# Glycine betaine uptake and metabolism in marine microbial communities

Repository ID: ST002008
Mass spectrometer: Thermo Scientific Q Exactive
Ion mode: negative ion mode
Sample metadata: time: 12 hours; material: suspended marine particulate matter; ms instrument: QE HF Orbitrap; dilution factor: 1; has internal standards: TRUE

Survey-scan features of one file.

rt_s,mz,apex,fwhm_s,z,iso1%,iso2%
1194,330.8717,1.9e5,25,-,-,-
1196,60.9732,1.5e5,9,-,-,-
1197,227.9294,2.2e5,59,-,-,-
1200,116.0244,1.0e5,7,-,-,-
1201,311.8916,1.1e5,9,-,-,-
1201,304.9208,9.7e4,16,-,-,-
1202,235.9044,1.7e5,9,-,-,-
1202,105.9348,1.2e5,23,-,-,-
1204,309.8937,1.5e5,9,-,-,-
1204,303.9030,1.3e5,6,-,-,-
1205,127.0502,1.8e5,21,-,-,-
1206,61.0169,5.4e5,15,-,-,-
1206,247.9121,3.5e5,25,-,-,-
1206,227.9158,2.2e5,17,-,-,-
1206,201.0778,2.0e5,31,-,-,-
1206,280.8979,1.9e5,34,-,-,-
1206,139.0503,1.8e5,19,-,-,-
1206,191.0569,1.8e5,14,-,-,-
1206,178.0615,1.7e5,23,-,-,-
1206,94.0286,1.4e5,18,-,-,-
1206,117.0184,1.4e5,6,-,-,-
1206,403.8494,1.2e5,10,-,-,-
1207,60.9666,2.9e5,10,-,-,-
1207,76.0028,1.6e5,9,-,-,-
1207,137.9395,1.3e5,24,-,-,-
1208,286.9226,2.1e5,10,-,-,-
1208,84.0191,1.7e5,27,-,-,-
1209,60.8695,5.9e5,6,-,-,-
1209,448.8445,1.2e5,9,-,-,-
1210,133.0509,4.8e5,9,-,-,-
1210,173.0461,2.9e5,19,-,-,-
1210,341.8685,1.6e5,15,-,-,-
1210,358.8559,1.4e5,9,-,-,-
1211,130.0401,5.7e5,5,-,-,-
1211,131.0353,5.7e5,25,-,-,-
1211,90.0086,3.1e5,8,-,-,-
1211,255.9008,2.6e5,18,-,-,-
1211,116.0244,1.5e5,15,-,-,-
1211,165.0186,1.4e5,53,-,-,-
1211,179.0567,1.0e5,10,-,-,-
1213,119.0604,1.1e5,9,-,-,-
1213,185.0824,9.0e4,6,-,-,-
1214,61.0270,3.3e5,28,-,-,-
1214,394.8510,2.8e5,37,-,-,-
1214,120.9713,2.6e5,103,-,-,-
1214,288.8869,2.2e5,59,-,-,-
1214,350.8683,1.9e5,36,-,-,-
1214,85.0283,1.1e5,18,-,-,-
1215,345.8878,2.0e5,27,-,-,-
1215,216.0888,1.6e5,14,-,-,-
1215,110.0430,1.5e5,14,-,-,-
1215,120.0193,1.4e5,15,-,-,-
1215,171.1384,1.3e5,7,-,-,-
1215,108.0385,1.3e5,14,-,-,-
1215,370.8640,1.2e5,9,-,-,-
1215,249.9703,1.1e5,10,-,-,-
1216,308.8829,2.2e5,34,-,-,-
1216,259.9198,1.6e5,9,-,-,-
1216,150.0300,1.6e5,19,-,-,-
1216,264.9001,1.1e5,6,-,-,-
1217,124.0506,4.9e5,14,-,-,-
1217,138.0663,3.9e5,10,-,-,-
1217,164.0458,2.0e5,15,-,-,-
1217,146.0715,1.9e5,42,-,-,-
1217,414.8471,1.8e5,21,-,-,-
1217,134.0714,1.7e5,22,-,-,-
1217,135.0555,1.6e5,17,-,-,-
1217,191.0933,1.5e5,24,-,-,-
1217,112.0393,1.4e5,12,-,-,-
1217,174.0666,1.2e5,14,-,-,-
1218,146.0351,2.0e5,11,-,-,-
1218,113.0345,1.8e5,10,-,-,-
1218,161.0825,1.6e5,16,-,-,-
1218,133.0592,1.3e5,9,-,-,-
1218,110.0236,1.2e5,13,-,-,-
1219,378.8737,1.6e5,16,-,-,-
1219,96.0556,1.4e5,18,-,-,-
1220,72.9919,1.2e5,12,-,-,-
1220,122.0349,6.3e5,15,-,-,-
1220,66.0086,4.6e5,11,-,-,-
1220,108.0192,3.1e5,6,-,-,-
1220,144.0558,2.2e5,19,-,-,-
1220,213.0736,1.9e5,20,-,-,-
1220,141.0005,1.0e5,17,-,-,-
1220,188.0572,8.5e4,7,-,-,-
1221,328.8794,3.2e5,38,-,-,-
1221,177.0776,3.0e5,22,-,-,-
1221,312.9020,2.4e5,61,-,-,-
1221,612.7967,1.5e5,7,-,-,-
1222,352.8946,2.2e5,39,-,-,-
1222,214.0804,2.1e5,22,-,-,-
1222,138.0187,9.9e4,7,-,-,-
1223,333.8804,2.7e5,52,-,-,-
1223,361.8648,1.8e5,24,-,-,-
1223,72.0079,1.3e5,19,-,-,-
1224,467.8282,1.5e5,9,-,-,-
1224,512.8232,1.2e5,17,-,-,-
1225,60.9587,1.7e5,9,-,-,-
1226,500.8159,2.0e5,44,-,-,-
1226,292.9058,1.7e5,32,-,-,-
1226,565.8049,1.6e5,10,-,-,-
1226,84.0079,1.5e5,19,-,-,-
1227,196.9351,9.4e4,20,-,-,-
1230,105.0447,6.2e5,5,-,-,-
1230,157.0511,5.5e5,6,-,-,-
1230,175.0619,5.4e5,4,-,-,-
1230,118.0400,4.9e5,6,-,-,-
1230,121.0396,4.6e5,4,-,-,-
1230,159.0668,4.5e5,5,-,-,-
1230,171.0669,4.3e5,6,-,-,-
1230,187.0619,3.6e5,3,-,-,-
1230,137.0347,3.3e5,5,-,-,-
1230,311.8918,3.3e5,44,-,-,-
1230,161.0460,2.9e5,4,-,-,-
1230,172.0622,2.7e5,4,-,-,-
1230,173.0825,2.5e5,9,-,-,-
1230,406.8587,2.1e5,31,-,-,-
1230,140.0457,2.0e5,9,-,-,-
1230,198.0780,2.0e5,4,-,-,-
1230,139.0503,1.8e5,9,-,-,-
1230,134.0714,1.6e5,14,-,-,-
1230,205.0728,1.6e5,7,-,-,-
1230,105.9348,1.3e5,19,-,-,-
1231,60.9566,3.4e5,53,-,-,-
1231,89.0232,1.2e5,33,-,-,-
1232,470.8381,1.4e5,9,-,-,-
1232,112.0393,1.3e5,9,-,-,-
1233,389.8712,3.2e5,23,-,-,-
1233,503.8244,1.3e5,11,-,-,-
1234,364.8737,3.6e5,15,-,-,-
1234,450.8418,2.4e5,5,-,-,-
1235,108.0192,3.6e5,9,-,-,-
1235,90.0086,3.3e5,11,-,-,-
1235,119.0240,2.3e5,41,-,-,-
1235,190.0730,2.2e5,42,-,-,-
1235,179.0568,1.6e5,14,-,-,-
1235,258.9095,1.2e5,9,-,-,-
1235,590.8035,1.1e5,16,-,-,-
1236,131.0354,5.5e5,11,-,-,-
1236,144.0558,2.0e5,13,-,-,-
1236,201.0779,1.7e5,13,-,-,-
1236,123.0189,1.7e5,10,-,-,-
1236,235.9046,1.0e5,10,-,-,-
1236,108.0385,9.7e4,10,-,-,-
1236,138.0188,8.9e4,8,-,-,-
1237,303.9029,3.6e5,27,-,-,-
1237,545.8092,1.9e5,13,-,-,-
1237,157.0115,1.4e5,8,-,-,-
1238,417.8558,2.9e5,33,-,-,-
1238,612.7971,1.9e5,37,-,-,-
1238,462.8498,1.7e5,31,-,-,-
1238,361.8654,1.4e5,9,-,-,-
1238,598.7920,9.9e4,6,-,-,-
1239,409.8674,2.6e5,28,-,-,-
1239,61.9984,2.0e5,13,-,-,-
1239,357.3860,1.0e5,12,-,-,-
1240,250.9206,2.6e5,72,-,-,-
1240,227.9321,2.3e5,15,-,-,-
1240,84.0079,1.2e5,9,-,-,-
1241,283.9066,2.1e5,29,-,-,-
1241,199.1699,1.1e5,9,-,-,-
1242,133.0510,4.6e5,12,-,-,-
1242,93.0082,3.6e5,7,-,-,-
1242,434.8437,2.2e5,23,-,-,-
1242,135.0555,1.8e5,17,-,-,-
1242,524.8311,1.4e5,5,-,-,-
1242,693.7614,1.3e5,11,-,-,-
1243,495.8356,1.7e5,26,-,-,-
1243,398.8705,1.3e5,15,-,-,-
1243,249.9702,1.1e5,10,-,-,-
1244,336.8890,4.0e5,47,-,-,-
1244,356.8852,3.3e5,61,-,-,-
1244,492.8266,2.6e5,8,-,-,-
1244,568.8132,1.4e5,7,-,-,-
1244,467.8294,1.3e5,11,-,-,-
1246,60.9673,2.1e5,14,-,-,-
1246,60.9669,1.6e5,20,-,-,-
1246,96.9872,9.8e4,12,-,-,-
1247,67.0290,1.8e5,9,-,-,-
1247,341.8693,1.1e5,7,-,-,-
1247,128.0343,9.5e4,7,-,-,-
1248,442.8532,1.5e5,22,-,-,-
1249,504.8346,1.5e5,12,-,-,-
1249,503.8243,1.5e5,18,-,-,-
1249,548.8175,1.1e5,8,-,-,-
1249,365.8842,1.0e5,6,-,-,-
1250,515.8314,1.3e5,21,-,-,-
1250,523.8193,9.3e4,19,-,-,-
1252,414.8475,9.7e4,7,-,-,-
1253,308.8833,1.1e5,6,-,-,-
1254,216.0889,2.1e5,11,-,-,-
1254,117.0183,1.5e5,58,-,-,-
1254,520.8119,1.1e5,22,-,-,-
1255,143.1068,2.2e5,46,-,-,-
1255,386.8627,2.1e5,59,-,-,-
1256,94.9794,3.9e5,73,-,-,-
1256,288.8871,1.9e5,50,-,-,-
1256,398.8701,1.7e5,27,-,-,-
1256,123.0553,5.5e5,13,-,-,-
1256,65.9972,4.7e5,13,-,-,-
1256,149.0460,4.6e5,4,-,-,-
1256,202.0730,3.5e5,9,-,-,-
1256,187.0620,3.4e5,8,-,-,-
1256,146.0351,3.0e5,22,-,-,-
1256,127.0502,2.3e5,28,-,-,-
1256,123.0190,2.3e5,5,-,-,-
1256,172.0622,2.2e5,27,-,-,-
1256,439.8446,2.2e5,8,-,-,-
1256,146.0715,2.2e5,14,-,-,-
1256,140.0456,1.9e5,45,-,-,-
1256,214.0801,1.8e5,39,-,-,-
1256,85.0283,1.7e5,16,-,-,-
1256,179.0569,1.6e5,9,-,-,-
1256,171.1384,1.4e5,18,-,-,-
1256,161.0824,1.1e5,9,-,-,-
1256,183.0671,9.8e4,9,-,-,-
1257,227.9324,2.1e5,15,-,-,-
1257,76.9902,1.6e5,44,-,-,-
1258,135.0555,1.9e5,32,-,-,-
1258,361.8653,1.8e5,30,-,-,-
1258,84.0192,1.7e5,18,-,-,-
1259,308.8834,1.9e5,22,-,-,-
1259,258.9097,1.4e5,9,-,-,-
1259,467.8299,8.9e4,11,-,-,-
1260,133.0591,1.7e5,22,-,-,-
1260,286.9226,1.6e5,15,-,-,-
1260,210.0783,1.0e5,10,-,-,-
1262,60.9670,2.2e5,10,-,-,-
1262,292.9055,1.6e5,9,-,-,-
1263,61.0170,3.3e5,20,-,-,-
1263,442.8531,1.5e5,11,-,-,-
1263,384.2746,1.1e5,9,-,-,-
1263,199.1697,1.1e5,9,-,-,-
1264,60.8696,6.2e5,11,-,-,-
1264,353.8767,2.8e5,53,-,-,-
1264,495.8355,2.3e5,22,-,-,-
1264,84.0079,1.6e5,38,-,-,-
1264,205.0729,1.3e5,11,-,-,-
1265,61.0272,3.7e5,22,-,-,-
1266,61.0096,1.6e5,9,-,-,-
1267,300.8945,2.9e5,26,-,-,-
1267,341.8687,1.4e5,13,-,-,-
1267,165.0186,1.4e5,19,-,-,-
1267,545.8095,1.3e5,19,-,-,-
1268,450.8421,2.3e5,12,-,-,-
1268,60.9671,2.0e5,11,-,-,-
1268,98.0348,9.6e4,13,-,-,-
1269,459.8410,2.5e5,8,-,-,-
1269,215.0739,1.7e5,47,-,-,-
1269,129.0547,1.2e5,29,-,-,-
1269,542.8000,1.2e5,9,-,-,-
1270,418.8666,2.5e5,70,-,-,-
1270,213.0738,1.7e5,9,-,-,-
1270,159.0303,1.1e5,8,-,-,-
1271,291.8955,3.7e5,67,-,-,-
1271,60.9784,2.9e5,41,-,-,-
1271,101.0345,1.4e5,18,-,-,-
1272,439.8451,1.9e5,15,-,-,-
1272,116.0244,1.8e5,26,-,-,-
1272,191.0570,1.5e5,10,-,-,-
1272,191.0934,1.2e5,9,-,-,-
1273,467.8294,1.1e5,9,-,-,-
1274,90.0086,2.3e5,15,-,-,-
1274,133.0398,2.1e5,12,-,-,-
1274,462.8496,1.7e5,17,-,-,-
1274,548.8176,1.5e5,12,-,-,-
1274,184.0622,1.5e5,10,-,-,-
1274,94.0286,1.4e5,16,-,-,-
1274,89.0134,1.3e5,7,-,-,-
1274,484.8382,1.3e5,7,-,-,-
1274,523.8203,1.0e5,14,-,-,-
1274,150.0301,2.9e5,6,-,-,-
1274,144.0558,2.1e5,27,-,-,-
1274,165.0774,1.8e5,9,-,-,-
1274,138.0299,1.7e5,8,-,-,-
1274,134.0714,1.7e5,14,-,-,-
1274,201.0777,1.7e5,9,-,-,-
1274,67.0290,1.6e5,15,-,-,-
1274,286.9228,1.5e5,5,-,-,-
1274,606.7800,1.5e5,8,-,-,-
1274,105.9348,1.1e5,30,-,-,-
1275,174.0666,1.4e5,15,-,-,-
1276,345.8879,1.7e5,4,-,-,-
1276,247.9122,1.6e5,21,-,-,-
1276,88.0392,1.2e5,6,-,-,-
1277,414.8475,1.9e5,6,-,-,-
1278,344.8775,3.6e5,69,-,-,-
1278,157.0116,1.2e5,23,-,-,-
1279,60.9474,3.9e5,19,-,-,-
1279,61.0359,3.3e5,35,-,-,-
1280,397.8597,3.1e5,57,-,-,-
1280,60.9668,2.4e5,13,-,-,-
1280,61.0043,2.4e5,17,-,-,-
1280,492.8275,2.1e5,11,-,-,-
1280,112.9981,1.7e5,23,-,-,-
1280,515.8314,1.6e5,6,-,-,-
1281,134.0714,1.7e5,6,-,-,-
1281,137.9396,9.0e4,11,-,-,-
1282,146.0351,1.8e5,5,-,-,-
1282,201.0780,1.5e5,6,-,-,-
1282,173.0826,1.3e5,8,-,-,-
1282,108.0556,1.1e5,5,-,-,-
1283,60.8695,6.0e5,7,-,-,-
1285,60.9568,2.9e5,28,-,-,-
1285,123.0189,2.0e5,7,-,-,-
1285,110.0430,1.8e5,34,-,-,-
1285,60.9738,1.7e5,14,-,-,-
1285,196.9352,1.2e5,7,-,-,-
1286,156.9423,6.4e5,12,-,-,-
1288,262.9077,4.4e5,7,-,-,-
1288,92.0494,2.1e5,92,-,-,-
1288,632.7933,2.1e5,8,-,-,-
1288,266.9293,1.6e5,7,-,-,-
1288,98.9657,1.1e5,15,-,-,-
1288,246.9299,4.4e5,6,-,-,-
1288,227.9309,2.2e5,12,-,-,-
1289,222.9147,5.1e5,7,-,-,-
1289,60.9672,2.6e5,7,-,-,-
1289,286.9228,2.1e5,7,-,-,-
1289,61.0079,1.7e5,13,-,-,-
1290,164.9636,5.6e5,4,-,-,-
1290,180.9575,5.4e5,8,-,-,-
1290,328.8794,4.4e5,4,-,-,-
1290,190.9431,3.2e5,4,-,-,-
1290,180.9256,2.1e5,4,-,-,-
1290,394.8514,1.9e5,4,-,-,-
1292,186.0780,6.3e5,7,-,-,-
1293,135.0666,6.5e5,6,-,-,-
